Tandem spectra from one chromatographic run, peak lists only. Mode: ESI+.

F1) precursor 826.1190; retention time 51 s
{(188.070, 30%)|(189.073, 4%)|(205.096, 8%)|(622.030, 100%)|(623.033, 12%)}

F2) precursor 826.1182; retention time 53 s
{(188.070, 30%)|(189.076, 4%)|(205.097, 7%)|(622.029, 100%)|(623.030, 15%)|(624.031, 3%)}

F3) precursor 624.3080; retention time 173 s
{(393.972, 3%)|(477.988, 5%)|(540.007, 15%)|(558.016, 5%)|(622.029, 100%)}

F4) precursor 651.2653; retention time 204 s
{(147.110, 4%)|(160.034, 4%)|(231.108, 6%)|(239.151, 5%)|(247.073, 5%)|(261.125, 17%)|(303.132, 49%)|(319.129, 8%)|(321.144, 100%)|(322.146, 14%)|(323.078, 4%)|(428.081, 6%)|(433.181, 5%)|(442.949, 5%)|(449.189, 13%)|(482.835, 5%)|(490.110, 5%)|(521.032, 4%)|(562.077, 5%)|(603.201, 4%)|(611.491, 7%)|(622.029, 10%)}

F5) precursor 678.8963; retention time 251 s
{(120.079, 57%)|(129.100, 9%)|(213.158, 11%)|(219.149, 100%)|(220.152, 10%)|(247.143, 55%)|(248.147, 13%)|(278.125, 14%)|(283.137, 19%)|(299.169, 15%)|(374.247, 34%)|(396.220, 18%)|(441.772, 44%)|(442.274, 26%)|(456.155, 10%)|(475.253, 15%)|(493.246, 11%)|(509.298, 14%)|(590.292, 11%)|(595.337, 11%)|(622.019, 14%)|(624.338, 11%)}

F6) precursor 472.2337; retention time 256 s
{(105.073, 4%)|(182.094, 22%)|(183.102, 100%)|(184.107, 15%)|(201.160, 3%)|(249.075, 4%)|(455.281, 3%)|(469.244, 3%)}

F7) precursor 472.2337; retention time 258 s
{(121.027, 7%)|(148.986, 12%)|(168.101, 7%)|(180.152, 8%)|(182.097, 19%)|(183.102, 100%)|(184.104, 20%)|(198.030, 7%)|(207.110, 7%)|(223.143, 9%)|(235.163, 7%)|(252.074, 7%)|(257.155, 7%)|(293.001, 7%)|(323.031, 7%)|(327.217, 7%)|(345.141, 10%)|(349.102, 7%)|(368.277, 7%)|(408.225, 11%)|(430.175, 7%)|(470.327, 8%)}

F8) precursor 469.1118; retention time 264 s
{(119.051, 5%)|(122.098, 6%)|(133.030, 5%)|(139.117, 5%)|(172.079, 4%)|(180.104, 4%)|(182.097, 4%)|(183.104, 23%)|(200.964, 4%)|(247.116, 5%)|(260.962, 4%)|(264.159, 4%)|(269.110, 5%)|(303.050, 100%)|(304.049, 17%)|(343.182, 5%)|(347.203, 4%)|(369.219, 5%)|(448.343, 5%)|(449.265, 4%)|(467.280, 5%)|(469.105, 10%)}

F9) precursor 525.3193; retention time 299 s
{(128.076, 6%)|(129.107, 6%)|(164.110, 8%)|(173.129, 6%)|(174.038, 6%)|(195.140, 6%)|(245.117, 7%)|(266.070, 7%)|(281.194, 8%)|(332.110, 7%)|(334.312, 6%)|(344.262, 6%)|(408.075, 7%)|(409.181, 7%)|(418.708, 6%)|(445.205, 13%)|(447.246, 11%)|(465.247, 6%)|(483.257, 8%)|(509.210, 7%)|(509.241, 8%)|(525.320, 100%)}

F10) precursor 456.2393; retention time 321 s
{(101.021, 7%)|(105.071, 6%)|(111.020, 6%)|(113.057, 7%)|(119.085, 7%)|(133.112, 8%)|(145.104, 6%)|(159.122, 9%)|(166.074, 6%)|(176.067, 6%)|(182.095, 23%)|(183.029, 6%)|(183.102, 100%)|(184.105, 20%)|(191.150, 6%)|(197.100, 6%)|(238.120, 6%)|(278.966, 7%)|(285.918, 7%)|(335.053, 6%)|(379.196, 6%)|(445.110, 6%)}

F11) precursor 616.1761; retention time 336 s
{(185.005, 5%)|(186.109, 6%)|(203.004, 5%)|(226.928, 5%)|(266.215, 4%)|(292.080, 5%)|(332.179, 5%)|(340.314, 4%)|(368.167, 5%)|(394.190, 6%)|(435.914, 5%)|(438.171, 5%)|(498.140, 8%)|(499.244, 6%)|(524.280, 6%)|(531.042, 5%)|(544.829, 5%)|(557.161, 45%)|(558.167, 13%)|(559.173, 5%)|(577.820, 5%)|(616.177, 100%)}

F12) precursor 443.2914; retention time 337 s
{(105.063, 6%)|(131.080, 6%)|(133.098, 11%)|(161.130, 6%)|(175.146, 6%)|(185.132, 6%)|(187.148, 6%)|(189.164, 12%)|(199.149, 11%)|(200.041, 8%)|(202.173, 6%)|(227.036, 7%)|(235.107, 15%)|(236.104, 9%)|(243.938, 6%)|(248.099, 7%)|(254.202, 6%)|(299.852, 6%)|(322.995, 6%)|(358.990, 6%)|(407.335, 7%)|(443.287, 100%)}

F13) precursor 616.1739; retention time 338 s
{(149.009, 7%)|(182.085, 6%)|(214.080, 7%)|(224.089, 8%)|(227.174, 6%)|(268.258, 7%)|(291.841, 6%)|(300.906, 6%)|(333.219, 6%)|(403.213, 6%)|(413.686, 5%)|(426.749, 6%)|(481.572, 6%)|(489.150, 5%)|(533.279, 6%)|(557.161, 43%)|(558.166, 15%)|(559.172, 10%)|(613.403, 9%)|(614.141, 5%)|(614.186, 10%)|(616.178, 100%)}

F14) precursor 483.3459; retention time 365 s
{(84.082, 4%)|(132.010, 5%)|(137.067, 4%)|(180.115, 4%)|(196.110, 16%)|(210.126, 28%)|(211.133, 17%)|(212.130, 5%)|(215.182, 5%)|(220.135, 4%)|(225.133, 4%)|(232.134, 5%)|(274.976, 5%)|(305.254, 4%)|(342.100, 4%)|(354.028, 4%)|(385.217, 5%)|(413.255, 4%)|(428.957, 4%)|(441.157, 6%)|(481.333, 7%)|(483.343, 100%)}

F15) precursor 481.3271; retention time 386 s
{(101.055, 3%)|(124.996, 2%)|(143.098, 3%)|(149.059, 2%)|(184.077, 3%)|(190.088, 3%)|(201.121, 2%)|(233.084, 2%)|(243.171, 3%)|(251.175, 3%)|(262.924, 3%)|(271.003, 3%)|(285.030, 3%)|(326.061, 2%)|(336.881, 4%)|(353.901, 3%)|(371.020, 3%)|(384.807, 3%)|(451.262, 3%)|(478.298, 2%)|(479.314, 29%)|(481.329, 100%)}

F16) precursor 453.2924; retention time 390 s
{(101.068, 6%)|(128.028, 7%)|(176.160, 5%)|(187.148, 7%)|(189.176, 5%)|(193.036, 4%)|(210.008, 5%)|(227.065, 5%)|(234.122, 6%)|(270.004, 5%)|(282.280, 5%)|(310.991, 4%)|(313.281, 5%)|(348.245, 13%)|(366.262, 60%)|(367.259, 5%)|(368.269, 5%)|(373.863, 4%)|(375.152, 4%)|(391.299, 7%)|(435.284, 16%)|(453.295, 100%)}

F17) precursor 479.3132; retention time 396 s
{(98.984, 4%)|(154.110, 4%)|(155.009, 3%)|(161.071, 4%)|(187.151, 4%)|(205.002, 3%)|(210.013, 3%)|(212.022, 3%)|(227.084, 4%)|(290.148, 5%)|(296.978, 3%)|(303.234, 4%)|(306.162, 3%)|(309.319, 6%)|(318.091, 4%)|(339.290, 18%)|(340.287, 5%)|(357.008, 4%)|(377.836, 4%)|(383.307, 3%)|(459.406, 4%)|(479.312, 100%)}

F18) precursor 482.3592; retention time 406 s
{(80.055, 6%)|(104.107, 33%)|(113.114, 5%)|(124.999, 24%)|(143.009, 7%)|(157.111, 6%)|(176.142, 7%)|(181.028, 11%)|(184.073, 100%)|(190.037, 6%)|(195.996, 6%)|(267.023, 6%)|(287.686, 7%)|(294.846, 6%)|(313.270, 14%)|(314.275, 9%)|(337.198, 5%)|(339.300, 9%)|(352.697, 7%)|(464.249, 6%)|(480.346, 8%)|(482.363, 52%)}

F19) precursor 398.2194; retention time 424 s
{(149.011, 19%)|(157.016, 30%)|(170.996, 39%)|(174.990, 79%)|(185.011, 41%)|(187.006, 26%)|(189.005, 100%)|(191.001, 33%)|(195.066, 25%)|(199.026, 52%)|(203.021, 48%)|(215.058, 46%)|(217.051, 24%)|(284.091, 19%)|(335.167, 55%)|(337.181, 34%)|(338.182, 19%)|(339.186, 22%)|(339.221, 46%)|(353.177, 33%)|(355.194, 92%)|(356.193, 35%)}

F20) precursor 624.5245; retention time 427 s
{(323.255, 100%)|(324.259, 21%)|(540.007, 3%)|(622.028, 26%)}

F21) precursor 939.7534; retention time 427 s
{(339.220, 9%)|(357.231, 30%)|(358.236, 6%)|(375.242, 30%)|(376.246, 6%)|(639.486, 100%)|(640.490, 36%)|(641.496, 9%)}

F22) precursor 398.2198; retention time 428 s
{(130.999, 36%)|(143.000, 23%)|(165.027, 22%)|(170.995, 27%)|(174.989, 49%)|(185.010, 27%)|(187.007, 25%)|(189.007, 100%)|(191.002, 26%)|(199.027, 45%)|(203.024, 42%)|(205.014, 23%)|(213.043, 29%)|(215.056, 28%)|(217.039, 22%)|(284.091, 20%)|(335.167, 42%)|(339.217, 27%)|(353.172, 23%)|(355.193, 84%)|(356.195, 25%)|(357.232, 21%)}

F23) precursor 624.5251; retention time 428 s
{(323.255, 12%)|(393.970, 3%)|(475.998, 4%)|(477.988, 5%)|(540.007, 14%)|(558.019, 4%)|(622.029, 100%)}

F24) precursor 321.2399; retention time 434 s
{(143.002, 5%)|(143.986, 6%)|(158.904, 5%)|(169.051, 6%)|(175.110, 5%)|(184.863, 4%)|(201.078, 5%)|(207.897, 5%)|(209.137, 7%)|(215.182, 6%)|(282.330, 6%)|(287.125, 5%)|(289.904, 8%)|(293.002, 5%)|(318.971, 5%)|(321.242, 100%)}

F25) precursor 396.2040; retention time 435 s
{(116.983, 20%)|(131.001, 25%)|(167.034, 22%)|(170.993, 20%)|(173.011, 37%)|(174.989, 30%)|(177.007, 28%)|(185.012, 34%)|(187.026, 52%)|(189.005, 37%)|(191.023, 26%)|(201.042, 39%)|(203.025, 20%)|(215.057, 100%)|(217.051, 29%)|(284.091, 77%)|(297.102, 27%)|(298.106, 27%)|(353.178, 24%)|(371.189, 76%)|(372.189, 20%)|(373.189, 26%)}

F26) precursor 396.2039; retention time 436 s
{(173.010, 23%)|(174.988, 35%)|(177.002, 25%)|(185.011, 35%)|(185.046, 24%)|(187.026, 48%)|(189.007, 52%)|(191.020, 31%)|(201.041, 55%)|(203.025, 30%)|(215.058, 100%)|(217.053, 29%)|(271.083, 31%)|(284.091, 74%)|(286.090, 30%)|(298.107, 31%)|(351.161, 27%)|(353.177, 24%)|(371.188, 92%)|(372.194, 24%)|(373.189, 33%)|(373.223, 30%)}

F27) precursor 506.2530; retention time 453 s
{(103.055, 6%)|(105.070, 100%)|(106.071, 8%)|(111.045, 5%)|(119.048, 17%)|(121.063, 9%)|(129.056, 3%)|(249.112, 35%)|(250.109, 5%)}

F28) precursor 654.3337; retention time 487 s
{(337.024, 13%)|(393.088, 17%)|(469.112, 4%)|(525.181, 28%)|(526.185, 7%)|(581.243, 100%)|(582.245, 31%)|(583.249, 6%)|(637.306, 58%)|(638.310, 18%)|(639.305, 4%)}

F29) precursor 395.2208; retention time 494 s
{(116.985, 32%)|(148.964, 39%)|(149.012, 19%)|(156.980, 18%)|(158.993, 23%)|(159.010, 17%)|(161.010, 21%)|(167.037, 15%)|(170.995, 44%)|(171.030, 21%)|(173.010, 28%)|(174.990, 100%)|(177.001, 41%)|(181.053, 23%)|(185.010, 26%)|(189.006, 69%)|(191.006, 29%)|(197.010, 13%)|(199.024, 23%)|(203.023, 32%)|(213.041, 18%)|(313.165, 19%)}

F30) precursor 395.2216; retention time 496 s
{(116.984, 22%)|(131.000, 18%)|(134.997, 15%)|(142.999, 13%)|(145.015, 15%)|(148.965, 21%)|(149.011, 18%)|(156.983, 11%)|(170.997, 25%)|(171.029, 28%)|(172.986, 12%)|(173.012, 22%)|(174.990, 100%)|(176.989, 34%)|(177.004, 38%)|(185.009, 29%)|(187.032, 15%)|(189.005, 54%)|(191.005, 12%)|(203.022, 12%)|(205.017, 12%)|(209.087, 17%)}

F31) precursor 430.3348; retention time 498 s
{(92.905, 5%)|(103.047, 6%)|(109.100, 9%)|(120.081, 100%)|(121.084, 13%)|(140.891, 6%)|(157.018, 5%)|(161.030, 5%)|(163.004, 7%)|(166.085, 18%)|(169.955, 6%)|(176.153, 6%)|(187.146, 5%)|(243.218, 5%)|(271.203, 5%)|(290.148, 6%)|(329.168, 5%)|(351.298, 5%)|(368.268, 5%)|(427.341, 7%)|(428.354, 5%)|(430.332, 7%)}

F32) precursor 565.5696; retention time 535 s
{(131.993, 5%)|(152.057, 5%)|(197.064, 7%)|(201.160, 5%)|(233.846, 5%)|(248.831, 5%)|(281.294, 9%)|(282.279, 74%)|(283.276, 13%)|(284.290, 6%)|(299.311, 15%)|(302.853, 5%)|(309.324, 15%)|(310.310, 100%)|(311.314, 15%)|(327.332, 15%)|(327.408, 7%)|(329.259, 5%)|(399.184, 5%)|(467.743, 6%)|(501.143, 5%)|(563.365, 5%)}

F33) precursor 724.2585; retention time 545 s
{(163.147, 3%)|(329.186, 3%)|(389.863, 3%)|(627.167, 4%)|(639.260, 3%)|(662.435, 3%)|(667.209, 7%)|(669.196, 4%)|(683.231, 100%)|(683.649, 3%)|(684.237, 21%)|(685.230, 44%)|(686.247, 7%)|(687.221, 6%)}

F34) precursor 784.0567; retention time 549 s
{(108.090, 32%)|(117.090, 100%)|(184.887, 28%)|(186.121, 25%)|(226.080, 27%)|(261.128, 25%)|(313.203, 47%)|(331.214, 43%)|(347.952, 29%)|(389.248, 62%)|(445.278, 25%)|(447.290, 64%)|(448.291, 26%)|(474.315, 26%)|(505.342, 46%)|(506.333, 31%)|(619.440, 28%)|(621.426, 54%)|(679.450, 40%)|(680.467, 25%)|(725.505, 30%)|(737.504, 79%)}

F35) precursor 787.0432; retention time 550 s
{(175.132, 6%)|(184.885, 6%)|(186.123, 6%)|(190.907, 7%)|(233.174, 7%)|(290.155, 6%)|(291.218, 7%)|(331.212, 10%)|(389.253, 16%)|(390.251, 5%)|(438.272, 7%)|(447.297, 12%)|(448.304, 8%)|(503.317, 7%)|(505.330, 12%)|(563.396, 8%)|(574.822, 6%)|(621.418, 11%)|(679.475, 7%)|(718.980, 6%)|(737.517, 6%)|(787.042, 100%)}

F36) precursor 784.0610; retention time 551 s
{(117.091, 93%)|(135.102, 29%)|(157.123, 100%)|(175.138, 54%)|(233.177, 35%)|(255.172, 37%)|(327.200, 28%)|(387.234, 43%)|(389.254, 100%)|(447.294, 72%)|(448.292, 41%)|(505.334, 68%)|(563.377, 61%)|(564.384, 29%)|(619.395, 41%)|(621.431, 70%)|(622.410, 29%)|(623.784, 28%)|(637.397, 29%)|(679.470, 54%)|(682.495, 28%)|(738.514, 28%)}

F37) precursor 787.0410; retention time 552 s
{(95.085, 10%)|(117.092, 13%)|(133.084, 8%)|(147.060, 10%)|(223.070, 10%)|(251.988, 9%)|(271.874, 8%)|(284.819, 11%)|(285.815, 9%)|(313.195, 9%)|(331.208, 11%)|(389.252, 13%)|(447.296, 14%)|(487.319, 8%)|(497.942, 9%)|(505.335, 23%)|(562.361, 9%)|(563.381, 31%)|(679.462, 10%)|(737.495, 12%)|(785.527, 11%)|(787.038, 100%)}

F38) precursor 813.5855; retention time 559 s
{(115.077, 31%)|(117.090, 77%)|(157.117, 28%)|(175.130, 99%)|(186.121, 31%)|(233.179, 57%)|(331.219, 37%)|(384.260, 29%)|(389.248, 52%)|(447.293, 75%)|(487.318, 59%)|(505.333, 72%)|(563.383, 80%)|(564.372, 37%)|(619.392, 30%)|(621.423, 100%)|(622.425, 38%)|(679.458, 53%)|(679.508, 30%)|(737.504, 83%)|(738.504, 93%)|(795.541, 54%)}

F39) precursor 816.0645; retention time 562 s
{(147.102, 6%)|(150.988, 6%)|(157.132, 9%)|(175.129, 13%)|(233.175, 25%)|(239.000, 6%)|(331.210, 13%)|(334.220, 6%)|(367.085, 6%)|(389.254, 12%)|(417.916, 8%)|(447.293, 12%)|(505.344, 9%)|(506.333, 8%)|(524.383, 6%)|(563.368, 14%)|(621.414, 17%)|(795.548, 10%)|(796.541, 6%)|(797.576, 11%)|(814.555, 11%)|(816.061, 100%)}

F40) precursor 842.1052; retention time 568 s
{(117.090, 36%)|(175.132, 82%)|(233.173, 93%)|(371.245, 39%)|(389.249, 54%)|(447.297, 45%)|(496.328, 40%)|(496.835, 34%)|(505.331, 44%)|(512.674, 37%)|(525.354, 37%)|(554.376, 32%)|(563.382, 39%)|(583.380, 40%)|(621.418, 62%)|(622.427, 34%)|(679.464, 36%)|(737.500, 52%)|(795.547, 44%)|(840.078, 49%)|(840.329, 95%)|(840.584, 100%)}

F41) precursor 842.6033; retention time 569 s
{(99.081, 25%)|(115.077, 28%)|(117.094, 62%)|(175.132, 67%)|(233.171, 69%)|(291.217, 29%)|(389.250, 49%)|(447.297, 45%)|(454.966, 35%)|(505.333, 58%)|(563.375, 53%)|(564.374, 29%)|(621.421, 32%)|(679.459, 30%)|(737.494, 42%)|(757.513, 25%)|(795.548, 26%)|(796.544, 27%)|(840.073, 45%)|(840.330, 83%)|(840.588, 73%)|(840.829, 100%)}

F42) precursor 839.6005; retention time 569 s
{(115.074, 37%)|(117.089, 57%)|(137.105, 26%)|(175.132, 100%)|(233.178, 53%)|(291.215, 44%)|(380.242, 28%)|(389.246, 33%)|(409.268, 26%)|(447.298, 39%)|(448.293, 27%)|(505.335, 48%)|(525.848, 34%)|(563.377, 55%)|(583.897, 34%)|(621.417, 70%)|(642.435, 27%)|(679.463, 53%)|(699.494, 30%)|(737.499, 39%)|(795.548, 49%)|(796.545, 28%)}

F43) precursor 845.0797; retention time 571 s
{(117.090, 14%)|(175.134, 21%)|(186.124, 9%)|(233.175, 23%)|(291.218, 13%)|(331.207, 6%)|(389.253, 9%)|(390.259, 6%)|(447.290, 10%)|(505.336, 19%)|(563.375, 10%)|(612.918, 6%)|(621.418, 16%)|(622.419, 10%)|(679.449, 13%)|(680.461, 5%)|(737.505, 6%)|(795.560, 7%)|(796.547, 6%)|(838.086, 5%)|(839.576, 6%)|(845.081, 100%)}

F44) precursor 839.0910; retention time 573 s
{(117.090, 100%)|(175.132, 70%)|(233.174, 83%)|(291.214, 46%)|(389.250, 63%)|(438.290, 41%)|(447.293, 52%)|(467.306, 29%)|(493.329, 37%)|(496.330, 37%)|(505.333, 70%)|(554.374, 46%)|(563.379, 49%)|(612.413, 47%)|(621.413, 53%)|(679.467, 44%)|(699.466, 42%)|(728.498, 42%)|(729.002, 30%)|(737.501, 33%)|(758.018, 29%)|(795.540, 34%)}

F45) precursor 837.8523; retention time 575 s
{(115.075, 42%)|(117.090, 74%)|(175.134, 100%)|(186.125, 30%)|(233.176, 54%)|(389.249, 49%)|(409.270, 34%)|(447.295, 27%)|(496.334, 34%)|(505.337, 45%)|(512.678, 27%)|(525.349, 41%)|(563.379, 29%)|(583.893, 31%)|(612.411, 35%)|(621.422, 33%)|(641.441, 38%)|(670.454, 36%)|(670.957, 27%)|(679.460, 38%)|(737.502, 39%)|(795.546, 37%)}

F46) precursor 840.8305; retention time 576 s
{(117.091, 65%)|(175.134, 73%)|(233.174, 99%)|(389.250, 80%)|(447.295, 55%)|(487.323, 51%)|(496.331, 65%)|(505.333, 69%)|(525.350, 73%)|(525.854, 62%)|(563.378, 63%)|(583.391, 54%)|(612.410, 61%)|(621.416, 57%)|(641.440, 52%)|(670.457, 75%)|(679.462, 52%)|(699.480, 69%)|(699.977, 50%)|(737.496, 53%)|(795.543, 70%)|(840.835, 100%)}

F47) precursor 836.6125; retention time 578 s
{(115.076, 46%)|(117.090, 75%)|(157.120, 46%)|(175.133, 74%)|(186.124, 45%)|(215.145, 32%)|(233.175, 100%)|(389.255, 49%)|(409.267, 36%)|(438.288, 49%)|(447.295, 40%)|(467.308, 35%)|(496.329, 43%)|(505.335, 43%)|(554.371, 48%)|(563.379, 38%)|(612.412, 42%)|(621.419, 49%)|(641.439, 64%)|(670.962, 42%)|(737.503, 57%)|(795.553, 60%)}

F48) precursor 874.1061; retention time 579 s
{(117.091, 11%)|(157.118, 5%)|(175.132, 9%)|(215.146, 5%)|(233.176, 7%)|(313.199, 5%)|(331.208, 8%)|(389.249, 9%)|(447.289, 9%)|(487.325, 5%)|(505.340, 11%)|(561.353, 7%)|(563.376, 7%)|(621.424, 10%)|(679.461, 8%)|(680.459, 5%)|(737.502, 10%)|(795.542, 14%)|(796.551, 6%)|(853.585, 14%)|(854.587, 5%)|(874.102, 100%)}

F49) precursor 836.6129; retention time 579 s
{(117.090, 69%)|(157.121, 41%)|(175.133, 89%)|(186.123, 39%)|(233.174, 100%)|(291.217, 49%)|(389.250, 49%)|(447.293, 50%)|(496.331, 50%)|(505.337, 57%)|(525.355, 46%)|(554.368, 41%)|(563.375, 62%)|(583.395, 60%)|(612.415, 50%)|(612.912, 39%)|(621.424, 66%)|(641.440, 49%)|(670.958, 43%)|(729.002, 42%)|(737.503, 61%)|(795.550, 60%)}

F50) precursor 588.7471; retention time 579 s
{(117.089, 63%)|(145.099, 38%)|(168.101, 30%)|(175.133, 54%)|(232.000, 33%)|(269.832, 36%)|(295.112, 31%)|(351.719, 35%)|(371.249, 32%)|(389.253, 82%)|(447.293, 98%)|(448.283, 40%)|(496.316, 29%)|(505.330, 45%)|(506.329, 48%)|(525.321, 31%)|(531.258, 31%)|(545.875, 34%)|(554.865, 36%)|(563.382, 100%)|(582.378, 29%)|(583.390, 30%)}

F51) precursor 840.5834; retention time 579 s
{(115.075, 28%)|(117.091, 54%)|(175.132, 32%)|(233.172, 36%)|(389.254, 23%)|(429.285, 23%)|(438.285, 25%)|(447.292, 24%)|(467.307, 23%)|(505.332, 33%)|(525.347, 23%)|(554.371, 31%)|(563.383, 24%)|(583.389, 22%)|(612.412, 24%)|(612.920, 26%)|(670.958, 24%)|(679.461, 39%)|(699.476, 24%)|(728.489, 37%)|(737.499, 31%)|(840.580, 100%)}

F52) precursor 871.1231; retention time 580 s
{(115.076, 30%)|(157.123, 46%)|(175.134, 100%)|(233.177, 46%)|(291.215, 27%)|(331.211, 52%)|(389.252, 49%)|(409.768, 29%)|(438.296, 26%)|(447.292, 53%)|(505.334, 52%)|(563.375, 82%)|(564.379, 23%)|(621.425, 76%)|(622.425, 25%)|(679.460, 85%)|(737.498, 59%)|(738.516, 29%)|(744.115, 28%)|(795.539, 47%)|(853.599, 37%)|(854.585, 28%)}

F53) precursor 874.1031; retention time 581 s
{(117.090, 22%)|(175.131, 8%)|(233.173, 8%)|(291.215, 7%)|(313.198, 15%)|(331.216, 11%)|(389.249, 12%)|(429.281, 9%)|(447.294, 8%)|(477.313, 7%)|(503.324, 7%)|(505.337, 11%)|(506.344, 8%)|(513.006, 9%)|(563.372, 12%)|(621.439, 8%)|(679.469, 10%)|(680.469, 10%)|(737.503, 15%)|(795.538, 13%)|(853.584, 8%)|(874.099, 100%)}

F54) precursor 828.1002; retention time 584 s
{(115.075, 39%)|(117.090, 100%)|(118.092, 15%)|(157.121, 20%)|(166.127, 16%)|(175.134, 100%)|(176.141, 14%)|(195.148, 19%)|(206.139, 13%)|(233.175, 74%)|(255.156, 14%)|(291.215, 25%)|(380.241, 12%)|(429.278, 26%)|(447.295, 13%)|(505.336, 26%)|(679.456, 23%)|(737.498, 14%)|(795.536, 16%)|(825.817, 12%)|(826.332, 15%)|(826.575, 21%)}

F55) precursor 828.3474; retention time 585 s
{(87.043, 25%)|(99.085, 15%)|(117.090, 95%)|(157.119, 26%)|(166.128, 22%)|(175.132, 100%)|(186.123, 17%)|(233.174, 100%)|(291.216, 43%)|(371.244, 16%)|(429.281, 21%)|(438.283, 16%)|(438.794, 14%)|(447.293, 28%)|(487.323, 27%)|(505.333, 35%)|(563.374, 36%)|(603.415, 18%)|(621.420, 33%)|(679.464, 21%)|(795.545, 18%)|(826.083, 19%)}

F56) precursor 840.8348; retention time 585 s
{(117.091, 59%)|(157.122, 36%)|(175.134, 72%)|(233.173, 52%)|(380.250, 37%)|(389.253, 35%)|(409.267, 54%)|(438.286, 43%)|(447.293, 44%)|(467.309, 48%)|(496.329, 51%)|(505.338, 56%)|(525.349, 42%)|(554.370, 39%)|(583.395, 39%)|(612.409, 43%)|(621.421, 38%)|(641.439, 43%)|(670.960, 45%)|(728.501, 35%)|(795.540, 55%)|(840.838, 100%)}

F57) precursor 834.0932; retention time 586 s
{(115.076, 41%)|(117.091, 93%)|(157.123, 24%)|(175.134, 71%)|(233.174, 100%)|(255.159, 18%)|(291.216, 55%)|(331.210, 17%)|(389.248, 21%)|(409.273, 22%)|(447.292, 41%)|(493.324, 17%)|(505.334, 44%)|(525.350, 31%)|(554.370, 17%)|(563.378, 55%)|(564.375, 18%)|(621.419, 50%)|(641.437, 23%)|(679.462, 40%)|(737.507, 34%)|(795.551, 41%)}

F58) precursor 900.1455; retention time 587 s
{(87.044, 34%)|(115.075, 47%)|(117.090, 100%)|(157.124, 24%)|(175.133, 48%)|(233.176, 48%)|(256.167, 24%)|(313.202, 32%)|(371.241, 27%)|(389.251, 51%)|(447.298, 54%)|(505.332, 54%)|(563.377, 55%)|(621.424, 38%)|(679.458, 47%)|(680.464, 38%)|(737.500, 60%)|(738.514, 32%)|(795.536, 65%)|(840.570, 29%)|(853.580, 43%)|(854.582, 32%)}

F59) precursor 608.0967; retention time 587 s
{(164.078, 30%)|(175.132, 25%)|(190.906, 38%)|(255.155, 40%)|(283.277, 25%)|(323.192, 28%)|(331.207, 71%)|(380.250, 46%)|(389.258, 50%)|(390.253, 41%)|(438.287, 63%)|(447.299, 100%)|(448.294, 37%)|(467.814, 34%)|(487.322, 37%)|(499.240, 28%)|(505.337, 98%)|(525.352, 42%)|(563.375, 78%)|(564.386, 25%)|(565.378, 25%)|(603.412, 26%)}

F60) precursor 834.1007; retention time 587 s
{(115.074, 38%)|(117.092, 69%)|(157.121, 31%)|(175.132, 69%)|(186.123, 33%)|(233.174, 100%)|(291.216, 29%)|(371.240, 22%)|(389.248, 25%)|(447.296, 45%)|(467.311, 26%)|(496.332, 33%)|(505.334, 67%)|(525.350, 32%)|(554.369, 39%)|(563.378, 45%)|(583.392, 25%)|(621.418, 49%)|(641.937, 24%)|(679.459, 45%)|(737.503, 49%)|(795.544, 32%)}

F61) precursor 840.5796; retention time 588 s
{(117.090, 44%)|(175.132, 35%)|(233.174, 43%)|(389.249, 21%)|(409.768, 21%)|(435.289, 20%)|(447.294, 27%)|(467.313, 28%)|(496.328, 31%)|(505.330, 23%)|(525.353, 25%)|(554.370, 32%)|(563.376, 26%)|(583.389, 32%)|(612.417, 32%)|(621.417, 28%)|(641.433, 27%)|(679.468, 30%)|(728.497, 25%)|(737.505, 38%)|(795.541, 32%)|(840.581, 100%)}

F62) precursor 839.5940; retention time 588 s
{(115.075, 45%)|(117.091, 100%)|(175.133, 76%)|(186.123, 50%)|(233.175, 63%)|(409.266, 49%)|(447.294, 85%)|(467.308, 45%)|(505.335, 65%)|(525.347, 46%)|(554.371, 73%)|(563.380, 48%)|(583.394, 71%)|(612.410, 49%)|(612.912, 43%)|(621.416, 54%)|(641.432, 61%)|(670.458, 71%)|(679.457, 46%)|(699.478, 48%)|(737.502, 68%)|(795.546, 49%)}

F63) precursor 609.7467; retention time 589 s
{(117.089, 7%)|(174.069, 5%)|(197.111, 5%)|(232.080, 6%)|(233.174, 6%)|(276.170, 5%)|(313.197, 11%)|(389.249, 20%)|(410.271, 7%)|(424.054, 6%)|(438.292, 10%)|(447.293, 23%)|(458.327, 5%)|(496.329, 6%)|(505.336, 12%)|(506.349, 7%)|(516.879, 6%)|(526.354, 8%)|(554.857, 6%)|(563.394, 9%)|(574.372, 5%)|(609.745, 100%)}

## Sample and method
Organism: Mus musculus
Instrument: impact
Sample: health: healthy; material: caecum tissue; extract: methanol-water (1:1); method: C18 RP-UHPLC, Bruker Maxis Impact, positive ESI
Dataset: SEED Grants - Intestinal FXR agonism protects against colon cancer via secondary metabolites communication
